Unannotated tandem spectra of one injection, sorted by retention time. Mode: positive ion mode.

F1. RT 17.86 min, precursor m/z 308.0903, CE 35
115.980	10
143.959	20
161.908	241
179.011	999
233.082	175
245.054	11
272.179	13
290.058	89
291.144	26

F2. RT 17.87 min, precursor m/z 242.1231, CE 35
83.950	182
84.996	90
128.008	376
129.089	77
144.050	208
183.071	210
196.042	722
197.132	379
206.943	71
213.205	65
214.050	87
220.943	68
223.995	999
224.967	287

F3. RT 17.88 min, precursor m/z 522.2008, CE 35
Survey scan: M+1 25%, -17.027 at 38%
180.977	64
307.019	49
324.818	290
342.152	62
389.787	69
393.027	999
433.500	59
461.798	52
466.180	72
468.858	59
503.507	88
504.372	235
504.984	109
511.786	121

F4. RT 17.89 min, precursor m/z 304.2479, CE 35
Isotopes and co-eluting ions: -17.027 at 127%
130.064	58
142.135	72
161.066	40
215.272	107
218.078	45
257.832	203
258.856	104
260.311	46
262.955	351
276.098	59
286.223	999
286.940	324
288.169	47
295.183	125

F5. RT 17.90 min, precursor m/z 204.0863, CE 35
59.925	707
95.922	179
114.011	604
125.993	461
138.014	231
144.062	200
145.057	491
156.100	284
158.024	172
162.111	127
163.036	284
168.006	999
186.007	722
187.024	284

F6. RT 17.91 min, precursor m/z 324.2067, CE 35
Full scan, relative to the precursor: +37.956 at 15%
212.177	34
268.134	999
279.091	14
306.040	10

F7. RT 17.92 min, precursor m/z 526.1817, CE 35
336.950	426
348.243	203
349.948	378
350.813	256
355.203	267
364.050	999
366.763	200
380.290	199
392.368	276
396.961	967
417.269	238
427.726	200
481.296	190
509.322	324

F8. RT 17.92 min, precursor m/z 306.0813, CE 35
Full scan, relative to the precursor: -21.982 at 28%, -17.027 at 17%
130.018	999
138.899	11
142.839	15
143.950	58
177.150	27
201.829	13
234.230	12
243.999	28
245.890	10
260.139	19
269.988	26
278.195	17
288.182	110
297.334	23

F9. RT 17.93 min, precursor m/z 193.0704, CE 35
86.040	10
135.050	16
138.085	13
148.072	62
151.963	25
153.017	20
157.871	27
159.040	14
163.098	11
164.106	10
165.953	73
176.028	227
176.964	999
179.164	12

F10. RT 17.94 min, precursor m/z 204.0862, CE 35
59.947	677
95.893	181
113.939	663
125.961	530
138.052	260
143.907	279
145.037	590
156.087	242
158.033	202
162.029	142
162.980	273
167.936	999
185.938	827
187.016	249

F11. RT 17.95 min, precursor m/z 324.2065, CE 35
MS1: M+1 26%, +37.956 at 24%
212.111	32
268.086	999
278.921	19
306.038	10

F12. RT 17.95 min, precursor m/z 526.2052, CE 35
300.105	68
304.130	131
329.171	69
331.922	112
346.123	190
349.983	135
364.026	697
365.384	87
397.043	999
480.171	58

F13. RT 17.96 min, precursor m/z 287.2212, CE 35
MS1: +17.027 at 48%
123.975	407
124.998	586
163.016	136
169.083	97
170.961	115
177.025	430
191.075	139
198.936	479
203.089	468
206.074	346
225.062	377
226.986	95
241.074	343
269.165	999

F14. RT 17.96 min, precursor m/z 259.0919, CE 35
129.984	999
184.937	33
213.007	34
231.104	14
241.158	70

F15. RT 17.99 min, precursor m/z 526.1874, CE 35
176.833	71
244.141	70
269.183	173
302.089	83
303.888	224
309.090	70
347.076	267
350.177	563
362.145	274
364.036	974
365.225	396
379.261	95
397.108	999
507.948	428

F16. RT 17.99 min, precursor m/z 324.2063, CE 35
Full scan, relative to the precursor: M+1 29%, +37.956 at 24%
212.011	32
268.118	999
279.053	16
306.190	12

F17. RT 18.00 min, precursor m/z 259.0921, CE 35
84.033	11
130.015	999
184.969	20
200.113	15
213.104	22
215.067	22
231.097	16
241.130	72

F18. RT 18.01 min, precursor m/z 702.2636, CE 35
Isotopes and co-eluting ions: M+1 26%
337.088	601
494.115	226
518.225	999
522.060	539
536.333	888
684.273	330

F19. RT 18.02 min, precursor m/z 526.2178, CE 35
274.100	88
277.107	90
286.800	77
335.956	85
336.790	183
345.960	100
346.944	77
350.165	317
364.055	97
365.183	198
392.095	117
396.897	999
490.870	92
505.888	132

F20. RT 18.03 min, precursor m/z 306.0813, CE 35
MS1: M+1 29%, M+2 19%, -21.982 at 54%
129.893	999
142.876	16
144.053	39
151.144	13
164.205	11
176.997	39
198.098	22
201.943	10
243.965	14
246.955	18
260.128	45
275.870	13
288.193	109
289.226	19

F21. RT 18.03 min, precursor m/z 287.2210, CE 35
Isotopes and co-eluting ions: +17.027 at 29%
123.872	799
125.004	906
145.019	271
177.092	600
185.151	203
189.161	222
199.207	350
203.122	369
224.956	252
241.271	641
245.244	184
269.284	999
278.085	193
278.732	186

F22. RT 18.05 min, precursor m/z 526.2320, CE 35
306.918	70
336.920	250
346.105	100
347.010	93
348.688	172
350.143	138
363.743	150
365.195	314
392.061	91
397.006	999
438.524	77
467.048	80
484.738	102
508.109	172

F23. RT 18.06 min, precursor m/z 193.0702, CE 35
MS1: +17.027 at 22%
109.909	11
135.027	13
137.988	16
148.081	55
152.173	21
152.949	13
157.834	38
164.098	15
165.160	22
166.025	36
173.162	27
176.970	999
179.191	11

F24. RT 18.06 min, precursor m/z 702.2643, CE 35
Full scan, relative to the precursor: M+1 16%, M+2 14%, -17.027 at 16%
253.047	241
512.356	357
522.037	128
526.258	422
536.274	999

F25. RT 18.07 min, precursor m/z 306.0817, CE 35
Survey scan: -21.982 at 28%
126.053	16
130.034	999
144.018	30
177.006	66
209.166	12
210.248	12
244.136	13
258.046	12
260.082	20
260.803	19
270.091	16
287.339	43
288.030	121
288.887	14

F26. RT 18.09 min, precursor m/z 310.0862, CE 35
129.932	19
145.965	24
163.995	231
180.987	999
235.028	157
273.970	14
291.059	10
292.101	88
293.101	24

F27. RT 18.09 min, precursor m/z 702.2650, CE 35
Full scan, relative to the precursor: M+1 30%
344.985	572
490.015	535
511.435	999
512.288	379
535.033	804
535.784	301
597.541	455

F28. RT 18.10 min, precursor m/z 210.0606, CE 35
174.926	45
192.800	999

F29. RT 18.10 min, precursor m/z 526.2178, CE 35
181.869	122
243.879	111
276.811	83
304.214	100
305.055	83
364.112	288
365.001	161
392.119	286
397.131	999
428.254	83
467.383	156
479.863	78
505.988	139
508.066	307

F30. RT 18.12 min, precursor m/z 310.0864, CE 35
118.000	16
130.035	19
145.989	31
163.985	260
178.980	11
180.993	999
235.056	165
247.195	11
274.132	17
291.147	13
292.122	95
293.068	30

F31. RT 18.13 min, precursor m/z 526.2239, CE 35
303.974	331
317.861	128
337.039	198
350.100	161
363.884	591
365.196	280
370.027	200
371.360	250
397.153	999
425.686	128
479.882	390
482.001	166
508.728	569
509.400	111

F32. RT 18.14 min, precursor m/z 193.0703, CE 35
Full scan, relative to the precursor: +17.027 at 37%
124.013	13
137.962	11
146.996	18
147.920	67
152.062	16
152.930	17
158.003	15
165.086	14
165.992	36
172.994	23
175.170	15
176.220	199
177.091	999

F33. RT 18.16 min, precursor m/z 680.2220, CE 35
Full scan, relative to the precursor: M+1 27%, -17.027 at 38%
281.165	133
298.875	358
306.946	217
322.923	135
364.772	999
454.849	237
470.360	79
472.134	175
472.972	113
494.482	84
496.163	139
511.690	132
662.142	320
662.970	438

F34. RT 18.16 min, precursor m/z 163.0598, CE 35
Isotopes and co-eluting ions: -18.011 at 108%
84.992	26
88.969	47
90.985	30
99.018	20
100.905	21
103.027	81
106.983	208
114.996	64
116.894	999
120.013	62
121.025	151
126.890	119
134.928	369
145.032	587

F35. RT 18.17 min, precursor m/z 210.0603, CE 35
174.848	47
192.845	999

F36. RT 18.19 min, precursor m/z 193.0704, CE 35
87.011	28
94.943	28
116.908	35
136.897	44
138.912	83
148.053	34
148.983	45
150.193	29
156.934	999
162.960	44
164.124	67
165.001	157
175.059	700
176.152	33

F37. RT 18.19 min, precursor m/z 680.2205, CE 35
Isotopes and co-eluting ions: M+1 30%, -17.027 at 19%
255.144	253
280.854	423
306.754	346
322.826	260
341.121	197
364.228	552
365.003	423
452.675	477
460.288	310
472.557	415
488.830	224
530.612	206
645.501	430
662.312	999

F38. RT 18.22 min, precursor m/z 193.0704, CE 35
87.044	13
116.858	22
128.982	74
133.152	17
135.002	13
138.960	31
146.809	999
147.926	12
149.006	13
150.989	23
156.992	475
163.193	14
174.910	310
176.011	40

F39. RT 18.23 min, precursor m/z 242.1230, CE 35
83.954	255
123.987	55
126.012	57
128.157	136
129.131	159
144.144	142
182.219	118
183.012	410
188.184	63
196.094	972
197.172	443
214.170	97
224.044	999
225.024	362

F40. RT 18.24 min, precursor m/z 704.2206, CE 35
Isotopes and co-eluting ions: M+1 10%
219.056	172
287.186	181
328.905	141
347.250	242
364.838	999
397.199	93
414.830	182
450.896	267
486.315	91
520.507	237
521.167	301
615.031	234
650.987	127
668.118	161

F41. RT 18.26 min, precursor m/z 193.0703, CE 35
86.952	34
128.939	86
132.954	38
139.027	49
146.179	382
147.004	999
148.877	31
150.008	29
151.015	34
156.890	693
163.019	39
164.993	178
174.968	470
175.933	36

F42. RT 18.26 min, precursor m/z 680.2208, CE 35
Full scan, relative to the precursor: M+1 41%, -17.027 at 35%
254.968	559
298.997	247
306.786	159
313.142	96
321.035	80
364.250	155
364.988	999
472.848	512
495.881	105
512.177	209
661.245	90
662.398	462

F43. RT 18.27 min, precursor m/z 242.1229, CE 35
83.902	177
84.985	107
128.106	273
129.132	84
144.091	104
182.843	342
196.084	999
197.206	710
201.008	60
206.110	54
206.987	56
214.061	198
224.086	845
225.061	292

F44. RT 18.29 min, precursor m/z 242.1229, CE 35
84.070	199
84.904	88
127.998	215
128.948	65
144.133	104
177.114	75
182.983	502
188.993	82
196.026	807
197.123	600
201.084	121
214.184	126
223.990	999
224.926	283

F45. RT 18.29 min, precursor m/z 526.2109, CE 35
165.051	61
182.058	59
276.953	96
337.081	67
349.873	85
362.092	62
364.150	279
370.826	72
392.066	121
397.090	999
422.072	75
462.090	69
479.853	67
505.954	75

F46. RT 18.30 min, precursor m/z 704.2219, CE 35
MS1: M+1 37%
219.028	999
241.050	201
318.968	168
328.868	367
347.187	451
364.876	971
374.279	185
433.441	169
450.904	274
456.915	185
519.984	247
520.935	808
588.752	174
650.979	203

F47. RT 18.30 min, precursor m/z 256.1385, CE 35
97.031	34
113.961	45
123.977	999
130.125	117
131.174	26
155.000	175
174.046	29
196.073	95
210.134	114
212.172	215
214.007	26
228.095	61
238.131	232
238.958	188

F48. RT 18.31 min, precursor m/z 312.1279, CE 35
129.091	25
130.110	176
147.076	72
164.910	81
183.074	878
195.127	49
230.182	28
267.293	29
270.907	999
277.025	33
284.324	67
291.733	23
294.031	219
295.036	148

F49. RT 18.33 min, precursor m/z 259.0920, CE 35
129.927	999
203.003	19
213.142	12
217.999	11
231.037	11
241.045	30

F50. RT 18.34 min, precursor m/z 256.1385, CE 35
97.062	58
113.971	31
123.969	999
155.063	144
162.005	31
177.121	34
194.146	21
196.144	52
210.166	123
211.960	334
214.115	37
228.141	36
238.173	246
238.951	250

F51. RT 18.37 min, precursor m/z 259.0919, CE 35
83.876	19
129.919	999
213.223	12
217.864	17
229.085	12
231.065	17
241.045	52
241.849	10

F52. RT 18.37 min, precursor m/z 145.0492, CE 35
84.994	18
98.926	257
126.867	999

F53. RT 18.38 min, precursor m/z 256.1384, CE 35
97.109	34
114.026	44
124.085	999
126.957	24
130.111	93
155.054	221
196.157	49
210.083	127
212.127	182
220.146	65
226.106	28
227.762	36
238.087	239
238.910	302

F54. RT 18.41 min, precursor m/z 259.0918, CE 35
84.009	15
129.960	999
184.987	16
212.986	16
214.965	15
231.095	11
241.086	39

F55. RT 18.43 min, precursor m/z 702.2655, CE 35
531.137	999
535.966	634
601.349	392
627.421	485
630.716	693

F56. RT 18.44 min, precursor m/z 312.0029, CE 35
130.034	79
147.075	37
165.007	72
180.943	32
182.199	118
183.062	282
230.227	16
237.184	40
267.758	32
270.850	999
283.026	31
293.119	68
294.094	211
295.012	67

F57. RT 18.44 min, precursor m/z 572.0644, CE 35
230.003	109
234.078	154
276.007	214
289.924	34
306.202	39
320.189	32
338.233	39
392.023	66
396.112	211
410.059	999
424.186	45
443.067	68
527.603	67
553.846	60

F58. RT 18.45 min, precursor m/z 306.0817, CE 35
125.896	23
129.995	999
143.996	43
176.963	57
198.091	12
203.940	12
216.145	16
218.153	12
243.977	20
259.966	54
261.184	24
287.232	43
288.201	132
289.245	15

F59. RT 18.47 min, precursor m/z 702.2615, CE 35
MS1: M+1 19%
434.106	220
536.198	999
553.971	359
568.320	397
573.042	441
589.783	242
684.541	264

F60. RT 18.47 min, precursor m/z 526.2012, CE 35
182.099	634
182.882	101
183.936	106
292.003	65
304.203	289
336.871	215
350.041	307
351.250	106
363.284	290
364.139	454
379.035	92
385.332	239
396.814	999
482.074	83

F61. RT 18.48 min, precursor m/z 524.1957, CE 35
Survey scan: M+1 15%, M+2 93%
165.041	236
182.022	999
183.112	12
334.108	11
343.303	12
361.438	41
395.118	22
420.030	26
506.682	10

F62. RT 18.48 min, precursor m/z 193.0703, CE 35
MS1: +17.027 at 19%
135.028	29
138.033	25
139.024	17
147.980	191
152.040	38
158.047	37
159.197	15
166.127	55
171.025	16
172.950	33
174.866	17
176.038	299
177.111	999
179.082	20

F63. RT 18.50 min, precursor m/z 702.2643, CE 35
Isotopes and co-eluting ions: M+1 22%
491.325	999
536.414	699
552.306	347
598.517	283
655.590	799

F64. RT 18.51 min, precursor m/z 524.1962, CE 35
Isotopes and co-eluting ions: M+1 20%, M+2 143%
164.961	144
182.037	999
330.188	24
344.187	25
359.889	10
374.292	15
494.301	13

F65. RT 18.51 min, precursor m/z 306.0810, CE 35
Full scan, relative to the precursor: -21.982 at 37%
129.887	999
142.949	31
144.010	22
176.880	55
199.911	16
203.952	16
209.989	14
215.988	30
218.027	21
246.281	17
259.733	47
261.992	23
287.308	82
288.051	161

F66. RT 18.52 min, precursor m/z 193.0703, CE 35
133.096	26
135.009	37
138.095	18
145.969	18
146.941	31
147.976	94
151.998	46
152.920	27
158.007	22
163.077	18
166.099	80
173.047	56
175.999	237
176.940	999

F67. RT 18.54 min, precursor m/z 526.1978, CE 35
182.043	999
183.187	377
184.035	352
217.139	156
264.159	199
303.942	696
336.930	176
363.219	229
363.821	305
397.010	474
438.084	160
445.337	183
479.552	162
508.312	292

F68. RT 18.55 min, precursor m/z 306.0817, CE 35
130.004	999
143.975	18
177.112	25
241.893	15
244.026	16
245.839	14
246.935	23
258.144	14
260.109	46
265.089	20
270.959	20
277.204	15
287.026	16
288.092	191

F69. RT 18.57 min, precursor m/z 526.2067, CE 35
165.094	261
182.113	999
183.138	154
184.081	135
277.133	111
300.226	294
350.031	141
363.964	487
396.731	480
397.333	499
410.222	118
434.170	92
437.281	87
508.145	144

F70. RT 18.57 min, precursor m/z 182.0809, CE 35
136.022	233
164.957	999

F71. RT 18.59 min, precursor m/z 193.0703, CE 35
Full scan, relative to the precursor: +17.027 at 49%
134.035	21
135.048	25
138.088	38
146.983	34
148.018	83
149.156	15
152.080	37
153.077	16
157.902	22
163.174	14
165.961	64
173.052	48
176.112	275
176.990	999

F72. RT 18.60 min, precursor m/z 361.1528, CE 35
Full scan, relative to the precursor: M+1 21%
163.808	117
181.178	139
199.081	133
253.193	63
259.100	80
279.882	108
290.193	65
301.032	198
301.961	71
325.168	568
325.946	985
333.117	65
342.878	727
343.836	999

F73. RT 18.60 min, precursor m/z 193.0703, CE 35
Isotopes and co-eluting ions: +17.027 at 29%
95.015	22
116.975	31
118.951	20
128.985	72
137.156	26
138.935	34
146.085	288
146.991	999
148.017	25
149.032	20
156.866	467
164.986	103
174.945	392
175.985	52

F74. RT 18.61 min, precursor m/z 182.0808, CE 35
135.964	239
164.922	999

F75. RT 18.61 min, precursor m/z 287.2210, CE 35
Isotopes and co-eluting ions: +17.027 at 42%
124.092	228
125.067	418
144.984	217
176.999	426
203.094	354
206.109	135
223.122	96
225.027	261
227.102	109
241.101	165
245.178	191
269.231	999
270.163	145
278.692	121

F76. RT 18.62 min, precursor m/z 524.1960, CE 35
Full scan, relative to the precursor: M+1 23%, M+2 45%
182.167	980
183.118	171
184.215	191
214.186	78
277.139	121
335.036	70
336.706	74
348.888	92
364.178	236
375.317	123
392.074	78
397.010	999
461.510	171
508.016	129

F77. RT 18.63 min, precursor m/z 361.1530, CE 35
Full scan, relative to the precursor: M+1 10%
133.039	86
164.069	89
245.196	62
259.909	43
271.035	60
289.084	50
301.043	178
308.007	90
317.246	71
325.336	715
326.020	525
333.209	73
342.947	999
344.020	801

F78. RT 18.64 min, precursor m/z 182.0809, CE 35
135.994	245
164.935	999

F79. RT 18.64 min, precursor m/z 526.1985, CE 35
164.902	321
182.041	999
183.065	663
184.017	209
276.849	225
332.884	129
346.030	337
363.892	433
391.902	168
397.210	502
405.764	162
428.144	117
436.109	113
478.201	176

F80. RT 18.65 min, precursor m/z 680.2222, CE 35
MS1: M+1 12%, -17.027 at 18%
255.192	84
269.171	105
299.056	469
306.705	482
364.671	999
437.381	126
469.987	84
472.328	91
496.535	197
504.896	120
530.522	231
644.722	391
660.634	140
662.782	461

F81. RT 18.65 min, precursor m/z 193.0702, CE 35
116.863	22
118.997	31
128.923	89
135.937	21
137.028	19
139.025	29
146.186	293
146.910	999
156.957	461
162.964	25
164.190	39
164.968	153
174.996	407
176.054	47

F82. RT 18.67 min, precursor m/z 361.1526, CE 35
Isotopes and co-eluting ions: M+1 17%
164.084	33
167.178	56
198.763	35
210.933	32
229.059	33
245.069	31
277.860	41
290.245	66
300.952	43
308.040	57
324.788	244
325.819	999
343.371	690
344.220	218

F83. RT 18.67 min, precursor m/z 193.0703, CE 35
116.857	26
118.981	21
128.943	94
139.049	44
146.191	372
147.004	999
148.053	19
148.963	22
150.912	24
156.901	540
164.200	50
164.983	95
174.913	443
175.959	62

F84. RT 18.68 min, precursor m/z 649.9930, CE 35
304.872	242
478.307	464
480.454	999
632.462	998

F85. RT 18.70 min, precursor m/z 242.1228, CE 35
84.018	153
98.015	59
128.001	149
129.026	42
144.125	71
168.214	103
177.172	61
183.003	431
196.053	682
197.069	242
206.816	91
214.271	71
223.954	999
224.870	288

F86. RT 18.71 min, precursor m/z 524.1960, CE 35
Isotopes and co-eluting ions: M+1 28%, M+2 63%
164.899	194
182.090	999
183.129	271
288.357	60
300.240	90
304.174	83
336.803	137
350.144	157
363.945	338
395.729	209
396.933	480
421.276	111
446.793	57
508.080	199

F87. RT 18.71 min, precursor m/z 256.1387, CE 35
97.088	27
114.081	63
123.985	999
130.008	91
155.127	254
181.985	25
194.174	26
195.898	42
210.062	150
212.060	277
221.101	33
228.106	64
238.082	271
239.034	273

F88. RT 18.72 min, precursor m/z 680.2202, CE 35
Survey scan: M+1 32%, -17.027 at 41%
254.848	266
280.885	395
298.947	510
307.088	460
314.789	100
338.821	108
364.724	940
454.864	108
470.654	560
471.338	144
496.242	108
497.699	201
530.015	999
662.591	969

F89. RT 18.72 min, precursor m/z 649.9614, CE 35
397.231	923
566.828	999
584.998	935
611.935	699

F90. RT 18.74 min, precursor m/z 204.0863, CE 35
59.965	592
95.940	189
113.972	600
126.036	439
137.932	264
143.964	241
144.993	371
156.021	226
158.077	110
162.114	134
162.990	286
168.058	999
186.025	763
187.071	181

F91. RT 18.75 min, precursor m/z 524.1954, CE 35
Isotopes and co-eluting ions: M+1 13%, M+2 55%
165.051	163
182.046	999
183.227	326
184.191	356
302.252	147
314.234	75
345.681	115
349.971	216
363.888	256
397.003	596
438.065	168
444.492	98
485.012	171
489.849	146

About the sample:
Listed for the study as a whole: Petroselinum crispum, blank sample
Acquired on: LTQ-FT (Thermo Fisher Scientific)
Sample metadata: organism: Petroselinum crispum; cultivar: Paramount; tissue: shoot; treatment: greenhouse grown, 34S labeled
Data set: LC-MS analysis of parsley
